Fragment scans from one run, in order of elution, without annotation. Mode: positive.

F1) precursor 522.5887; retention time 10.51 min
522.595 = 999
268.302 = 123
296.336 = 120
370.372 = 119
284.327 = 89
270.281 = 86
352.350 = 79
354.378 = 60
176.153 = 49
390.372 = 48
239.235 = 47
283.284 = 47
308.334 = 46
312.297 = 45
338.361 = 44
314.339 = 44
495.554 = 43
240.271 = 41
267.275 = 40
167.052 = 39
180.177 = 39
318.340 = 39

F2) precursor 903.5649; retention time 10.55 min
903.560 = 999
606.285 = 833
520.246 = 731
521.249 = 351
886.556 = 294
519.241 = 271
607.287 = 271
492.245 = 226
548.276 = 222
885.574 = 174
547.270 = 161
460.222 = 156
493.256 = 130
461.233 = 125
635.275 = 113
576.264 = 110
608.286 = 110
575.258 = 108
593.276 = 105
549.286 = 91
522.249 = 82
594.272 = 74
887.557 = 71
515.240 = 68
462.246 = 63
505.227 = 61
592.261 = 60
459.218 = 59

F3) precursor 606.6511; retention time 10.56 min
606.654 = 999
604.676 = 98
284.329 = 94
95.092 = 81
323.334 = 72
328.361 = 71
296.329 = 66
340.406 = 62
270.319 = 58
233.089 = 56
354.370 = 54
284.294 = 54
352.400 = 52
267.268 = 51
209.186 = 42
326.330 = 40

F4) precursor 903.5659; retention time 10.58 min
520.245 = 999
606.284 = 739
903.569 = 615
885.561 = 292
521.246 = 279
548.280 = 268
519.244 = 252
607.289 = 229
460.222 = 188
593.273 = 170
886.574 = 136
492.251 = 133
547.276 = 124
493.256 = 108
574.262 = 99
606.222 = 94
887.553 = 94
635.277 = 90
505.222 = 85
594.267 = 84
608.294 = 79
594.296 = 76
461.236 = 75
575.291 = 75
636.291 = 69
533.259 = 60
277.208 = 59
704.338 = 57

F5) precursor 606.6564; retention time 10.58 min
606.654 = 999
284.331 = 102
267.270 = 92
296.333 = 84
284.294 = 59
113.098 = 48
270.328 = 43
562.629 = 42
603.397 = 39
179.113 = 38
328.363 = 38
177.161 = 37
270.297 = 35

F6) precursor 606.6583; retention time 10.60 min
606.655 = 999
267.265 = 80
352.356 = 77
323.325 = 76
588.609 = 59
284.331 = 57
284.303 = 49
340.389 = 49
341.402 = 49
352.391 = 42
288.239 = 41
163.105 = 39
604.625 = 37
603.391 = 33
140.143 = 31

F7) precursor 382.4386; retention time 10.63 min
382.438 = 999
380.419 = 326
254.284 = 50
340.389 = 47

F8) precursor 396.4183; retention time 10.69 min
396.418 = 999
378.413 = 130
312.352 = 49
221.098 = 47
268.296 = 47
327.381 = 45
230.245 = 45

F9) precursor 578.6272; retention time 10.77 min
578.621 = 999
300.330 = 237
562.629 = 131
282.318 = 125
326.370 = 114
296.330 = 89
270.320 = 85
324.361 = 73
576.650 = 69
283.308 = 63
326.285 = 61
489.301 = 58
338.345 = 53
503.389 = 52
576.596 = 52
575.434 = 51
295.291 = 50
408.363 = 50
149.060 = 49
340.355 = 48
492.545 = 47

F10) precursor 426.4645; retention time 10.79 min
424.487 = 999
338.372 = 296
300.324 = 180
256.302 = 160
301.327 = 139
339.376 = 135
408.465 = 120
254.292 = 100
322.346 = 82
426.462 = 76
273.293 = 71
284.342 = 68
170.166 = 64
272.301 = 64
146.997 = 62
378.389 = 60
285.341 = 57
336.369 = 57
258.305 = 56
200.239 = 55
310.352 = 55
170.195 = 54
340.385 = 54
382.401 = 54

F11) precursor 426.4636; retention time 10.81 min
424.485 = 999
410.437 = 307
300.326 = 283
338.372 = 256
424.445 = 180
254.288 = 109
408.457 = 101
272.283 = 100
339.387 = 91
352.389 = 63
256.298 = 62
382.409 = 61
336.361 = 60
229.273 = 59
323.338 = 48

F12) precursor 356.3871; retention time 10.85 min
300.325 = 999
354.408 = 977
301.331 = 244
282.314 = 96
310.346 = 61
283.319 = 32
302.334 = 26

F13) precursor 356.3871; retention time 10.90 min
300.325 = 999
354.407 = 491
301.327 = 210
282.313 = 119

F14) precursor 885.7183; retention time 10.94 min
757.595 = 999
758.604 = 759
575.264 = 204
759.599 = 154
207.102 = 151
501.358 = 149
573.479 = 129
335.222 = 83
632.501 = 81
391.302 = 80
687.555 = 79
576.253 = 72
573.380 = 64
552.465 = 53
646.493 = 53
391.281 = 52
447.339 = 50
263.189 = 48
317.237 = 47
868.743 = 47
377.279 = 46
756.639 = 46
575.535 = 45
730.623 = 45
285.169 = 44
151.040 = 42
547.421 = 42
551.481 = 42

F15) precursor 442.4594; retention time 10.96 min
340.393 = 999
338.376 = 452
356.393 = 345
424.446 = 240
341.392 = 182
357.399 = 147
339.383 = 107
97.111 = 88
439.503 = 73
425.445 = 68
214.253 = 62
328.358 = 61
439.450 = 59
340.322 = 54
271.102 = 52
174.987 = 51

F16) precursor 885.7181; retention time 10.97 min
757.595 = 999
758.599 = 585
759.609 = 155
501.352 = 115
885.717 = 78
560.364 = 64
573.482 = 61
757.513 = 58
247.131 = 52
207.097 = 50
335.224 = 49
646.500 = 47
688.551 = 44
491.339 = 41
461.318 = 40
278.221 = 37
364.140 = 35
629.455 = 35
760.626 = 35
713.564 = 34
517.347 = 33
575.413 = 32
137.099 = 30
611.438 = 30
152.125 = 29
313.274 = 29
321.158 = 28
574.477 = 28

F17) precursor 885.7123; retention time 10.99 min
757.596 = 999
758.605 = 449
759.612 = 164
885.720 = 124
501.354 = 111
573.365 = 93
207.102 = 81
573.493 = 73
643.455 = 53
551.492 = 47
574.478 = 45
757.512 = 38
503.352 = 36
756.629 = 35
519.379 = 34
797.630 = 34
629.461 = 33
616.422 = 32
798.643 = 32
758.515 = 31
478.328 = 31
532.360 = 30
602.430 = 30
209.100 = 30
687.542 = 29
253.063 = 29
240.068 = 28
575.505 = 28

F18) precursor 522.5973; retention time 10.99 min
522.595 = 999
270.313 = 125
296.331 = 101
323.333 = 60
268.296 = 58
520.568 = 53
300.334 = 37
328.360 = 33
352.385 = 33
269.299 = 29
201.033 = 25
450.450 = 25
357.161 = 25
354.366 = 24
98.101 = 23
370.393 = 23
371.367 = 23
247.093 = 23
270.278 = 23
324.334 = 22
284.330 = 22
370.357 = 22
394.445 = 21

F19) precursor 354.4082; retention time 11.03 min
354.408 = 999
300.325 = 128
310.348 = 45
282.308 = 34
238.120 = 18
231.142 = 14
239.120 = 13
301.317 = 12

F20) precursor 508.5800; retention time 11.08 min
508.580 = 999
356.388 = 118
357.389 = 28
284.329 = 26
256.301 = 22
338.375 = 12
506.570 = 10
257.307 = 10
285.329 = 9
340.389 = 6
272.297 = 6
258.310 = 5

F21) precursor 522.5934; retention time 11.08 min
522.594 = 999
268.297 = 107
270.314 = 82
520.588 = 71
296.324 = 58
269.306 = 54
328.364 = 54
520.548 = 38
184.211 = 36
115.096 = 33
323.252 = 33
283.095 = 32
270.242 = 31
267.263 = 30
239.252 = 29
338.371 = 29
165.169 = 28
352.367 = 28
109.113 = 26
323.328 = 26
254.283 = 25
298.365 = 24
383.848 = 24
242.290 = 23
286.310 = 23
354.379 = 23

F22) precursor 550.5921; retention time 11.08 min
550.589 = 999
296.327 = 387
267.269 = 185
270.320 = 108
272.293 = 99
548.609 = 79
284.329 = 73
356.396 = 55
301.331 = 53
534.581 = 50
535.579 = 49
300.320 = 46
282.317 = 44
243.280 = 41
95.091 = 39
548.566 = 39
268.281 = 37
357.392 = 36
310.341 = 36
268.314 = 35
295.304 = 34
121.105 = 33
497.200 = 33
297.329 = 31
323.337 = 31
198.217 = 31
138.135 = 30
271.326 = 30

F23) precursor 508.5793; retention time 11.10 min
508.579 = 999
356.390 = 105
256.299 = 36
284.329 = 25
357.387 = 18
338.370 = 9
285.335 = 8
272.298 = 7
506.553 = 7

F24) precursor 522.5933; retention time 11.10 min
522.595 = 999
520.574 = 79
296.333 = 68
506.566 = 48
268.296 = 46
270.316 = 34
328.359 = 27
282.318 = 27
183.175 = 26
338.379 = 26
111.087 = 25
300.332 = 25
354.366 = 25
324.349 = 24
195.105 = 23
240.268 = 23
352.394 = 23
312.362 = 22
323.329 = 21
286.342 = 21
352.361 = 21
256.258 = 20
297.343 = 20

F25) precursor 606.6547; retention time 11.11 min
606.652 = 999
267.268 = 116
296.331 = 108
323.327 = 82
284.294 = 75
604.634 = 75
284.330 = 62
352.388 = 61
591.670 = 54
273.166 = 53
195.100 = 52
356.389 = 37
366.425 = 36
181.086 = 35
297.330 = 34
298.296 = 34
576.630 = 34
266.260 = 32
300.317 = 32
328.353 = 31
588.610 = 31
285.279 = 30
313.292 = 30
564.602 = 30

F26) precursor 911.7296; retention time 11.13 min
783.613 = 999
782.632 = 542
823.651 = 336
784.634 = 294
911.732 = 184
781.633 = 175
893.724 = 170
335.217 = 162
629.476 = 155
824.651 = 131
671.538 = 121
577.532 = 119
578.531 = 111
727.587 = 111
405.288 = 107
447.338 = 101
527.368 = 97
599.434 = 96
247.129 = 90
821.626 = 90
527.397 = 89
824.588 = 84
657.508 = 81
251.135 = 80
600.497 = 79
317.210 = 78
204.064 = 76
501.383 = 73

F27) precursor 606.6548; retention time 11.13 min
606.654 = 999
284.297 = 115
296.325 = 107
267.273 = 107
604.642 = 67
323.337 = 66
352.391 = 58
328.352 = 55
325.358 = 47
340.388 = 34
338.381 = 33
115.961 = 32
181.086 = 32
326.377 = 32
151.157 = 30
294.307 = 30
603.403 = 29
213.112 = 28
117.963 = 27
311.360 = 27
286.783 = 26
98.981 = 25
161.135 = 25
324.333 = 25
253.095 = 24
356.375 = 24
588.606 = 24

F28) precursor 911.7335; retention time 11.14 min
783.616 = 999
784.616 = 439
782.631 = 381
911.734 = 291
671.526 = 208
599.515 = 156
893.729 = 154
821.622 = 131
909.716 = 123
449.289 = 121
823.627 = 118
573.397 = 117
335.217 = 106
771.621 = 103
391.276 = 102
781.633 = 100
785.625 = 98
501.401 = 95
447.347 = 94
577.506 = 89
656.499 = 86
823.667 = 85
377.268 = 82
741.610 = 81
392.281 = 79
822.636 = 79
824.639 = 77
279.233 = 76

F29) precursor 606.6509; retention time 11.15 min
606.654 = 999
604.649 = 112
323.325 = 75
353.393 = 65
296.335 = 63
328.353 = 54
352.390 = 49
354.381 = 38
340.387 = 36
267.264 = 35
284.299 = 35
520.579 = 33
327.351 = 30
514.346 = 29
137.131 = 25
370.384 = 25
251.084 = 24
359.373 = 24
269.281 = 24
324.329 = 24

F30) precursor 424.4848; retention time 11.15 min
424.486 = 999
200.237 = 129
172.205 = 112
300.326 = 89
256.305 = 86
338.380 = 78
228.276 = 69
422.478 = 65
396.248 = 52
285.339 = 52
133.983 = 51
237.101 = 48
340.391 = 41
366.404 = 38
312.362 = 37
202.120 = 35
265.105 = 35

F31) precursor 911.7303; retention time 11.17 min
783.619 = 999
784.609 = 603
782.642 = 453
911.729 = 299
823.649 = 255
501.362 = 222
599.493 = 189
671.518 = 180
629.481 = 174
821.645 = 171
447.347 = 151
685.533 = 141
891.698 = 137
824.638 = 132
669.509 = 128
822.635 = 120
335.221 = 117
785.613 = 111
781.628 = 104
672.529 = 99
533.391 = 98
909.706 = 95
599.385 = 92
573.397 = 91
317.202 = 90
892.715 = 89
505.360 = 87
629.440 = 86

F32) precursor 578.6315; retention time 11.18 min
578.627 = 999
300.328 = 355
576.639 = 281
295.298 = 137
326.376 = 91
352.392 = 88
301.330 = 85
562.631 = 85
445.351 = 77
310.347 = 72
340.389 = 71
298.345 = 67
323.316 = 64
576.606 = 62
575.438 = 58
245.154 = 55
112.116 = 54
395.396 = 53
267.255 = 52
327.374 = 52
190.098 = 50

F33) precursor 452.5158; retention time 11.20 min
452.516 = 999
300.327 = 191
284.329 = 87
354.421 = 54
340.401 = 51
282.330 = 49
338.377 = 49
282.314 = 44
285.334 = 43
221.111 = 43
352.388 = 39
200.226 = 37
285.274 = 37
125.134 = 34
216.217 = 34
312.356 = 31
342.378 = 30

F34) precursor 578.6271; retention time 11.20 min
578.630 = 999
300.328 = 244
576.640 = 136
267.265 = 113
296.332 = 72
324.352 = 70
268.264 = 53
271.333 = 53
137.134 = 50
356.391 = 50
310.340 = 47
340.399 = 44
95.094 = 44
284.293 = 42
267.928 = 41
394.404 = 41
325.362 = 41
270.305 = 40
297.330 = 40

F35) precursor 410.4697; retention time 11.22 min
410.469 = 999
284.333 = 123
356.397 = 66
109.110 = 51
408.457 = 51
323.355 = 50
296.328 = 49
217.111 = 48
394.437 = 48
406.743 = 45
341.397 = 44
201.126 = 42
158.196 = 40
222.138 = 40

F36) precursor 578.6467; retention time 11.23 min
300.327 = 999
324.359 = 604
575.400 = 530
576.656 = 405
285.338 = 321
295.306 = 321
562.630 = 297
256.294 = 290
296.330 = 280
340.396 = 280
270.310 = 260
143.143 = 246
282.315 = 243
284.328 = 233
352.400 = 226
353.402 = 223
310.345 = 219
222.212 = 196
254.280 = 196
299.345 = 192
327.376 = 189
159.039 = 182
313.368 = 179

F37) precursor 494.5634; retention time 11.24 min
494.563 = 999
300.324 = 617
282.313 = 87
284.329 = 56
492.536 = 53
301.339 = 50
160.031 = 36
212.229 = 32
340.363 = 32
239.235 = 31
215.096 = 30
270.320 = 29
170.196 = 28
211.202 = 28
169.104 = 27
242.272 = 26
479.550 = 26
244.267 = 25
300.251 = 25

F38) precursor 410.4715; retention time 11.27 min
410.469 = 999
158.194 = 161
408.454 = 101
408.418 = 98
352.394 = 78
226.254 = 69
340.393 = 63
326.365 = 60
339.098 = 54
109.098 = 45
327.382 = 44

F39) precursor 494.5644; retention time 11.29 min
494.563 = 999
300.327 = 708
492.549 = 75
301.328 = 66
296.325 = 44
310.349 = 40
284.322 = 36
198.218 = 35
229.144 = 35
271.329 = 31
492.479 = 31
158.994 = 30
372.379 = 28
217.131 = 27
328.357 = 27
352.399 = 27
357.200 = 27
284.347 = 26
123.082 = 25
282.314 = 25
200.205 = 25

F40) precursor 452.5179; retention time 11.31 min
452.515 = 999
300.327 = 100
284.334 = 76
282.321 = 47
450.496 = 45
328.348 = 33
101.076 = 31
285.329 = 30
410.388 = 30
124.092 = 28
244.264 = 27
366.434 = 27
283.326 = 26
312.293 = 24
134.112 = 23
272.304 = 21
326.358 = 21
341.396 = 21
381.270 = 20

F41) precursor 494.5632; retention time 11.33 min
494.561 = 999
300.327 = 340
301.335 = 61
492.539 = 40
242.281 = 39
270.320 = 37
284.337 = 37
240.275 = 35
161.015 = 29
269.310 = 29
282.313 = 29
230.133 = 29
336.804 = 27
242.175 = 27
268.252 = 27
261.117 = 26
172.144 = 25
299.301 = 25
267.266 = 23
318.803 = 23
336.188 = 23
132.141 = 22
309.129 = 22
183.042 = 22
209.190 = 22
378.379 = 22
155.137 = 21
172.173 = 21

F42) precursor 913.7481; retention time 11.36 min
783.612 = 999
784.622 = 537
913.751 = 335
527.370 = 262
785.615 = 230
896.742 = 207
909.701 = 163
822.633 = 147
391.300 = 142
783.467 = 133
335.225 = 128
671.515 = 128
577.514 = 118
910.717 = 115
823.635 = 112
502.354 = 103
501.380 = 102
780.630 = 102
895.726 = 97
684.494 = 96
911.734 = 92
657.496 = 90
319.226 = 90
893.731 = 89
726.555 = 88
672.528 = 87
782.634 = 87
713.562 = 86

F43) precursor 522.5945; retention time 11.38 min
522.595 = 999
268.299 = 61
296.334 = 60
282.315 = 50
270.319 = 47
520.571 = 43
506.562 = 30
328.357 = 28
256.305 = 24
271.318 = 23
297.329 = 22
298.323 = 21
338.376 = 20
273.286 = 19
439.851 = 18
284.325 = 17
267.267 = 16
356.415 = 16
124.119 = 14
354.367 = 14
251.089 = 14
286.328 = 14
198.219 = 13
507.563 = 13
187.043 = 13
283.340 = 13
380.424 = 12
227.091 = 12

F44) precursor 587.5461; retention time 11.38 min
587.545 = 999
157.107 = 18
326.374 = 16
284.333 = 15
97.110 = 14
584.639 = 14
285.320 = 12
424.409 = 12
245.153 = 12
327.310 = 11
463.350 = 11
585.600 = 11

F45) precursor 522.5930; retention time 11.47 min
522.593 = 999
520.583 = 55
296.328 = 53
328.351 = 52
268.299 = 48
270.320 = 27
356.394 = 26
300.330 = 19
282.315 = 17
297.341 = 16
354.373 = 16
256.298 = 16
269.310 = 15
310.338 = 14
284.332 = 14
227.219 = 13
239.227 = 13
200.118 = 13
442.384 = 13
265.259 = 12
111.113 = 12
214.221 = 11
215.265 = 11
421.836 = 11
305.080 = 11
310.260 = 11
324.372 = 11
270.288 = 11

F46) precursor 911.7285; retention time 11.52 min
783.611 = 999
784.612 = 701
781.595 = 228
911.727 = 214
782.599 = 166
785.631 = 137
783.460 = 110
780.618 = 105
527.366 = 101
909.713 = 96
669.505 = 88
577.519 = 87
501.342 = 81
821.641 = 75
207.098 = 71
637.468 = 68
629.432 = 64
419.308 = 62
575.503 = 61
502.344 = 60
797.626 = 57
891.698 = 57
572.404 = 55
725.581 = 54
254.195 = 52
779.611 = 52
525.353 = 52
188.018 = 51

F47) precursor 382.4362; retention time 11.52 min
382.436 = 999
380.421 = 192
272.297 = 80
254.280 = 65
146.153 = 59
188.194 = 51
237.108 = 47

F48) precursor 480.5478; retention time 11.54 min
480.548 = 999
328.358 = 268
356.388 = 59
310.347 = 50
329.369 = 33
284.329 = 32
256.301 = 22
340.398 = 18
300.320 = 17
323.333 = 17
338.392 = 16
352.364 = 15
95.077 = 13
396.418 = 13
272.289 = 13
123.119 = 12
172.210 = 11
270.320 = 11
110.097 = 11
187.004 = 11
358.401 = 11
270.284 = 10
349.164 = 10

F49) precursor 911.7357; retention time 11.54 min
783.611 = 999
784.614 = 614
781.606 = 326
911.748 = 163
782.595 = 153
527.370 = 152
207.100 = 119
780.624 = 101
501.347 = 91
891.696 = 74
785.636 = 65
618.393 = 64
697.499 = 63
669.509 = 62
909.730 = 61
779.613 = 55
786.612 = 52
713.597 = 52
629.489 = 51
420.318 = 50
687.486 = 50
892.735 = 48
335.216 = 47
95.056 = 45
793.629 = 45
711.562 = 43
670.510 = 41
657.502 = 40

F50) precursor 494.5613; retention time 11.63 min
494.563 = 999
300.325 = 74
338.373 = 49
270.321 = 41
242.280 = 38
492.547 = 37
296.330 = 33
282.311 = 27
240.282 = 25
425.219 = 25
406.202 = 25
217.068 = 25
258.281 = 25
212.203 = 24
286.849 = 24
174.995 = 22
185.209 = 22
318.794 = 21
173.174 = 21
311.356 = 20
268.297 = 20

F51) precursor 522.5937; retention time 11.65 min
522.595 = 999
296.333 = 72
268.299 = 66
270.321 = 62
520.574 = 60
239.237 = 42
328.354 = 29
329.356 = 24
506.564 = 23
282.316 = 18
284.334 = 17
297.341 = 16
356.392 = 15
269.302 = 15
116.907 = 13
507.571 = 13
240.247 = 12
285.358 = 12
192.028 = 11
271.325 = 11
267.238 = 11
330.174 = 11
382.403 = 10
321.064 = 9
505.505 = 9
149.094 = 9
285.336 = 9
371.410 = 9

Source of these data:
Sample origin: Trachymyrmex septentrionalis fungus garden with Trichoderma
MS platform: impact
Study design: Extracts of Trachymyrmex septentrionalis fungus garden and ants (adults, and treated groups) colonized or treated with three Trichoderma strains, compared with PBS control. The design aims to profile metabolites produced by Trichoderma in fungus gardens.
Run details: treatment: Trichoderma sp. JKS1879; extract: dichloromethane-methanol 2:1; material: fungus garden
Project: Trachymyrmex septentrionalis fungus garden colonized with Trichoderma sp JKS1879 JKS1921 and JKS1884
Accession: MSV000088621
